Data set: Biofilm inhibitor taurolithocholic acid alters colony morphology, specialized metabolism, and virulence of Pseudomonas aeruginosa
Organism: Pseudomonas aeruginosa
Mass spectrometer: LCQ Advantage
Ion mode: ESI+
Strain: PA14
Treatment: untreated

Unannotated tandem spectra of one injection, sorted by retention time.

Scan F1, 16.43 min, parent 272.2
mz,intensity
271.1,37
272.1,100

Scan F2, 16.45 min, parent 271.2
mz,intensity
270.1,100
271.1,24

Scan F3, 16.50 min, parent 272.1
mz,intensity
271.1,37
272.1,100

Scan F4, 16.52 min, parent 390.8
mz,intensity
112.5,5
148.9,100
162.8,3
166.7,53
180.9,2
258.9,2
259.8,7
260.4,18
277.5,2
278.6,78

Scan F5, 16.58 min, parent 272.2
mz,intensity
271.1,31
272.1,100

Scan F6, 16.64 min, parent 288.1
mz,intensity
287.1,11
288.0,100

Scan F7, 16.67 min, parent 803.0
mz,intensity
281.7,43
408.8,43
605.6,47
622.4,42
635.9,46
693.7,48
729.9,93
756.3,65
793.9,43
802.8,100

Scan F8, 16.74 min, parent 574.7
mz,intensity
247.6,5
286.0,37
287.1,35
288.1,100
289.1,8
379.7,6
506.6,4
518.5,10
573.1,9
574.7,5

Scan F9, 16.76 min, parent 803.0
mz,intensity
259.6,40
309.0,29
412.9,56
645.6,40
741.4,43
757.0,30
770.5,29
786.0,31
795.9,30
803.2,100

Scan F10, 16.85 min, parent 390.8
mz,intensity
112.6,6
148.9,100
162.8,4
166.0,5
166.7,61
180.7,3
259.3,3
260.4,18
278.6,89

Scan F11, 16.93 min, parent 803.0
mz,intensity
260.1,19
357.0,45
411.8,51
466.2,35
590.8,26
623.2,27
718.0,15
721.3,31
786.2,14
803.4,100

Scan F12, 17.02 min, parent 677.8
mz,intensity
314.5,87
335.6,48
453.9,74
461.7,68
497.3,53
507.0,62
539.6,57
582.2,58
640.3,58
652.3,100

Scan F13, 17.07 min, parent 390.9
mz,intensity
112.6,3
148.9,100
166.6,59
180.7,3
259.7,2
260.4,19
278.6,75

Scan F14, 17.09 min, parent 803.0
mz,intensity
318.2,15
601.9,53
618.8,25
639.3,31
647.0,30
668.7,49
683.1,44
700.9,50
774.5,43
803.0,100

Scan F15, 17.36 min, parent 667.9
mz,intensity
523.1,21
567.1,39
650.1,13
668.2,100

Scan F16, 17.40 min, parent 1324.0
mz,intensity
526.9,7
542.8,5
544.3,7
673.0,100
686.9,4
819.0,16
965.2,24
1031.2,64
1153.3,9
1177.1,81

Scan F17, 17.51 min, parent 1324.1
mz,intensity
527.0,7
544.2,9
557.6,4
673.0,68
819.0,11
885.2,6
965.1,20
1031.1,61
1153.0,7
1177.2,100

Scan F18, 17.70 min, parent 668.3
mz,intensity
281.7,21
486.1,8
665.7,70
668.2,100

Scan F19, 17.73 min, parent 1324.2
mz,intensity
527.1,6
558.7,5
673.1,89
818.9,14
964.9,20
1031.1,63
1031.9,6
1153.3,7
1177.2,100
1233.5,5

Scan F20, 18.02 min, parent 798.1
mz,intensity
303.6,21
574.2,80
616.7,64
700.6,56
736.4,50
748.3,23
765.6,96
787.3,21
789.6,49
798.2,100

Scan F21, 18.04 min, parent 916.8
mz,intensity
398.4,16
412.3,7
527.0,60
543.3,13
544.1,46
558.4,53
623.4,8
770.0,11
771.2,100
906.7,10

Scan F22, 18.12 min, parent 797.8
mz,intensity
415.9,22
650.9,28
690.1,21
699.0,26
704.1,21
715.3,100
738.4,85
751.2,25
778.9,26
783.2,80

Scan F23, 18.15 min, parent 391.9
mz,intensity
112.7,4
148.2,2
148.9,99
163.0,4
166.6,46
180.5,2
260.3,51
277.9,4
278.7,100
279.6,5

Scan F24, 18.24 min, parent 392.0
mz,intensity
112.6,6
148.9,100
162.9,4
166.6,36
180.4,6
259.5,9
260.4,54
278.0,11
278.7,97
279.7,6

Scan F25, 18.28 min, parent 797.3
mz,intensity
638.1,25
651.9,6
684.7,3
695.2,4
710.2,9
754.1,6
758.6,6
760.9,14
769.7,6
797.2,100

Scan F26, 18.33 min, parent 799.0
mz,intensity
530.5,28
652.9,100
683.1,22
706.6,25
717.3,26
745.8,30
752.9,36
781.1,20
783.7,21
799.3,25

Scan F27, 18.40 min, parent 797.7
mz,intensity
534.0,27
541.4,23
586.2,25
617.2,88
671.9,52
682.5,42
709.1,90
750.2,52
752.0,61
759.1,100

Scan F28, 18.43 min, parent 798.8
mz,intensity
409.0,23
635.1,22
641.0,26
652.9,21
668.5,43
683.0,23
720.2,41
766.0,23
771.2,22
798.8,100

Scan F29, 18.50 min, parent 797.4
mz,intensity
423.9,61
549.1,46
568.9,47
602.6,86
644.0,100
668.1,82
696.2,51
716.6,66
742.2,94
788.0,89

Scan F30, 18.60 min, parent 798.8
mz,intensity
529.5,22
606.2,53
652.8,22
682.7,78
684.3,24
726.9,76
732.7,41
751.3,54
779.3,100
798.9,31
